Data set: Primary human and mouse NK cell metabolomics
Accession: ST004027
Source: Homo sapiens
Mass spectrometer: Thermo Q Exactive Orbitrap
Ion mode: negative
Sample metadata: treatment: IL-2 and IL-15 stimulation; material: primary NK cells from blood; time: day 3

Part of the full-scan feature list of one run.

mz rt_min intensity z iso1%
866.708 15.57 5.0e4 - -
182.987 15.57 4.8e4 - -
873.707 15.57 4.7e4 - -
70.311 15.57 4.1e4 - -
103.410 15.57 3.8e4 - -
123.900 15.57 3.7e4 - -
79.862 15.57 3.4e4 - -
162.967 15.62 1.4e5 - -
983.665 15.62 1.2e5 - -
898.199 15.62 7.6e4 - -
122.972 15.62 7.1e4 - -
352.860 15.62 5.8e4 - -
878.203 15.62 5.2e4 - -
792.235 15.62 4.9e4 - -
951.181 15.62 3.5e4 - -
266.928 15.68 7.8e4 - -
200.956 15.68 6.0e4 - -
99.041 15.68 5.7e4 - -
838.050 15.73 1.6e5 - -
860.041 15.73 1.5e5 - -
754.077 15.73 1.0e5 - -
732.087 15.73 8.7e4 - -
739.254 15.73 6.3e4 - -
966.004 15.73 6.3e4 - -
180.956 15.79 5.8e4 - -
99.924 15.79 5.4e4 - -
206.045 15.79 5.2e4 - -
118.925 15.79 4.4e4 - -
195.904 15.84 9.2e4 - -
253.905 15.90 5.3e4 - -
246.902 15.90 3.8e4 - -
187.933 15.90 3.0e4 - -
504.753 15.96 1.5e5 - -
586.698 15.96 1.0e5 - -
206.910 15.96 8.1e4 - -
262.876 15.96 6.9e4 - -
269.879 15.96 6.2e4 - -
384.814 15.96 6.1e4 - -
692.662 15.96 5.4e4 - -
626.691 15.96 5.0e4 - -
506.750 15.96 4.6e4 - -
450.785 15.96 4.6e4 - -
572.722 15.96 3.0e4 - -
156.950 16.02 1.6e5 - -
602.672 16.02 1.1e5 - -
344.821 16.02 8.8e4 - -
400.787 16.02 8.3e4 - -
200.940 16.02 8.1e4 - -
140.938 16.02 6.8e4 - -
604.670 16.02 4.8e4 - -
407.790 16.02 4.5e4 - -
724.610 16.02 4.4e4 - -
116.953 16.02 4.2e4 - -
325.845 16.02 4.2e4 - -
161.956 16.02 3.9e4 - -
203.907 16.02 2.7e4 - -
287.851 16.02 2.4e4 - -
145.060 16.02 2.4e4 - -
984.460 16.02 2.2e4 - -
118.049 16.02 2.1e4 - -
726.608 16.02 2.1e4 - -
184.928 16.02 1.9e4 - -
782.573 16.02 1.9e4 - -
585.693 16.02 1.8e4 - -
220.874 16.02 1.6e4 - -
207.137 16.02 1.6e4 - -
533.717 16.02 1.2e4 - -
94.976 16.02 1.2e4 - -
158.948 16.02 1.1e4 - -
155.106 16.02 1.1e4 - -
430.737 16.07 1.3e5 - -
536.701 16.07 1.3e5 - -
336.816 16.07 1.1e5 - -
618.646 16.07 1.1e5 - -
416.761 16.07 1.0e5 - -
294.824 16.07 1.0e5 - -
512.682 16.07 9.9e4 - -
285.852 16.07 9.6e4 - -
552.675 16.07 9.5e4 - -
200.902 16.07 9.4e4 - -
156.912 16.07 9.4e4 - -
376.769 16.07 9.2e4 - -
482.733 16.07 8.8e4 - -
498.707 16.07 8.7e4 - -
74.966 16.07 8.2e4 - -
216.914 16.07 7.7e4 - -
634.620 16.07 6.9e4 - -
141.972 16.07 6.5e4 - -
538.699 16.07 6.3e4 - -
301.826 16.07 6.2e4 - -
97.982 16.07 5.9e4 - -
320.842 16.07 5.7e4 - -
125.958 16.07 5.7e4 - -
554.673 16.07 5.5e4 - -
341.818 16.07 5.2e4 - -
172.915 16.07 4.9e4 - -
119.000 16.07 4.9e4 - -
620.644 16.07 4.8e4 - -
756.558 16.07 4.8e4 - -
740.584 16.07 4.8e4 - -
